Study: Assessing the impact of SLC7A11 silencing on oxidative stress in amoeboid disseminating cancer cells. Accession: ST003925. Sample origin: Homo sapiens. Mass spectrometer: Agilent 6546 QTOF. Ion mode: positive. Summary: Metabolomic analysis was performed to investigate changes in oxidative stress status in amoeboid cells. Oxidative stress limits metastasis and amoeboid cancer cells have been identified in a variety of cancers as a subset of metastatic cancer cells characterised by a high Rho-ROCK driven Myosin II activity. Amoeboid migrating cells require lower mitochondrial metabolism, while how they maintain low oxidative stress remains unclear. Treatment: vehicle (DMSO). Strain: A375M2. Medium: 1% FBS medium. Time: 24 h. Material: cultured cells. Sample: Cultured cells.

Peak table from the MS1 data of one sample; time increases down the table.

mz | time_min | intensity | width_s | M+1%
299.217 | 19.08 | 2.8e4 | 8 | 18
354.407 | 19.08 | 1.8e4 | 5 | 35
539.315 | 19.08 | 6.4e3 | 8 | 42
560.466 | 19.08 | 5.4e3 | 58 | 47
428.370 | 19.10 | 7.4e3 | 11 | -
255.191 | 19.10 | 6.7e3 | 8 | -
552.265 | 19.12 | 1.6e4 | 7 | 27
530.284 | 19.12 | 1.2e4 | 7 | 31
574.247 | 19.12 | 7.0e3 | 7 | -
102.127 | 19.12 | 6.1e3 | 50 | -
491.357 | 19.12 | 6.0e3 | 21 | -
351.175 | 19.13 | 1.6e4 | 16 | 25
618.311 | 19.13 | 5.1e3 | 7 | 56
439.227 | 19.15 | 1.3e4 | 15 | 30
513.339 | 19.15 | 9.5e3 | 16 | -
1084.799 | 19.15 | 4.8e3 | 9 | 76
592.333 | 19.18 | 7.2e3 | 9 | 40
465.242 | 19.20 | 7.9e3 | 6 | -
319.222 | 19.22 | 1.9e4 | 10 | 24
760.577 | 19.22 | 8.8e3 | 44 | -
627.335 | 19.22 | 7.3e3 | 7 | 38
649.318 | 19.23 | 9.8e3 | 7 | 47
671.298 | 19.23 | 8.3e3 | 7 | -
335.253 | 19.23 | 5.2e3 | 8 | -
409.217 | 19.23 | 4.9e3 | 7 | -
333.201 | 19.23 | 4.9e3 | 45 | -
363.175 | 19.23 | 4.9e3 | 6 | -
641.310 | 19.25 | 2.2e4 | 15 | 41
451.227 | 19.25 | 2.2e4 | 7 | 21
843.363 | 19.25 | 8.8e3 | 7 | 44
497.218 | 19.25 | 7.8e3 | 6 | -
353.191 | 19.25 | 5.4e3 | 19 | -
859.567 | 19.27 | 5.9e3 | 6 | -
444.401 | 19.27 | 5.5e3 | 7 | -
149.022 | 19.27 | 4.9e3 | 6 | -
1070.806 | 19.28 | 5.6e3 | 21 | -
241.120 | 19.30 | 2.1e4 | 6 | 21
213.126 | 19.30 | 1.7e4 | 7 | 23
273.147 | 19.30 | 1.5e4 | 8 | 29
157.100 | 19.30 | 5.9e3 | 13 | -
185.131 | 19.30 | 5.7e3 | 7 | -
105.069 | 19.30 | 4.9e3 | 8 | -
468.438 | 19.32 | 2.0e4 | 4 | -
243.134 | 19.32 | 1.1e4 | 8 | -
305.172 | 19.32 | 1.0e4 | 13 | 31
381.143 | 19.32 | 7.8e3 | 11 | 38
367.108 | 19.32 | 5.6e3 | 5 | -
209.094 | 19.33 | 2.1e4 | 6 | 17
373.213 | 19.33 | 6.9e3 | 6 | -
508.335 | 19.33 | 5.6e3 | 14 | -
806.570 | 19.35 | 6.5e3 | 14 | -
315.154 | 19.35 | 6.2e3 | 11 | -
793.314 | 19.35 | 6.2e3 | 5 | 56
143.084 | 19.37 | 1.3e4 | 8 | -
245.151 | 19.37 | 6.8e3 | 22 | -
343.128 | 19.37 | 6.7e3 | 16 | -
495.295 | 19.37 | 5.1e3 | 35 | -
227.105 | 19.38 | 1.0e4 | 7 | -
128.061 | 19.38 | 7.0e3 | 10 | -
219.173 | 19.38 | 5.7e3 | 10 | -
530.317 | 19.38 | 5.7e3 | 15 | -
199.110 | 19.40 | 1.6e4 | 7 | 20
413.190 | 19.40 | 7.2e3 | 7 | -
259.130 | 19.40 | 7.0e3 | 7 | -
435.196 | 19.40 | 6.2e3 | 5 | -
589.248 | 19.40 | 5.8e3 | 5 | -
291.191 | 19.40 | 5.0e3 | 9 | -
594.313 | 19.42 | 9.1e3 | 9 | 43
572.330 | 19.42 | 7.4e3 | 9 | 53
578.280 | 19.43 | 9.3e3 | 7 | 39
419.200 | 19.43 | 8.5e3 | 9 | 32
556.299 | 19.43 | 8.3e3 | 7 | 46
600.262 | 19.43 | 5.2e3 | 5 | -
584.483 | 19.45 | 1.3e4 | 8 | 50
564.334 | 19.45 | 1.0e4 | 12 | 36
415.206 | 19.45 | 8.8e3 | 10 | -
249.183 | 19.48 | 2.0e4 | 6 | -
455.156 | 19.48 | 9.7e3 | 5 | -
493.237 | 19.50 | 2.0e4 | 7 | 27
189.126 | 19.50 | 1.0e4 | 9 | -
562.318 | 19.50 | 4.9e3 | 5 | -
352.243 | 19.52 | 1.9e4 | 6 | 25
338.339 | 19.52 | 8.8e3 | 35 | 34
270.241 | 19.52 | 5.5e3 | 5 | -
866.644 | 19.52 | 4.9e3 | 5 | -
837.338 | 19.53 | 5.8e3 | 7 | -
675.332 | 19.53 | 5.5e3 | 9 | 59
318.238 | 19.55 | 5.8e3 | 12 | -
653.351 | 19.55 | 5.5e3 | 6 | -
533.412 | 19.55 | 4.9e3 | 10 | -
419.180 | 19.57 | 1.1e4 | 6 | -
235.131 | 19.58 | 1.9e4 | 8 | 16
556.270 | 19.58 | 7.4e3 | 6 | -
598.293 | 19.58 | 5.2e3 | 5 | -
322.236 | 19.58 | 5.1e3 | 7 | -
340.392 | 19.60 | 3.2e4 | 7 | 29
294.204 | 19.60 | 2.9e4 | 8 | 19
277.177 | 19.60 | 2.0e4 | 7 | 17
315.134 | 19.60 | 2.0e4 | 7 | 29
471.290 | 19.60 | 1.0e4 | 8 | 26
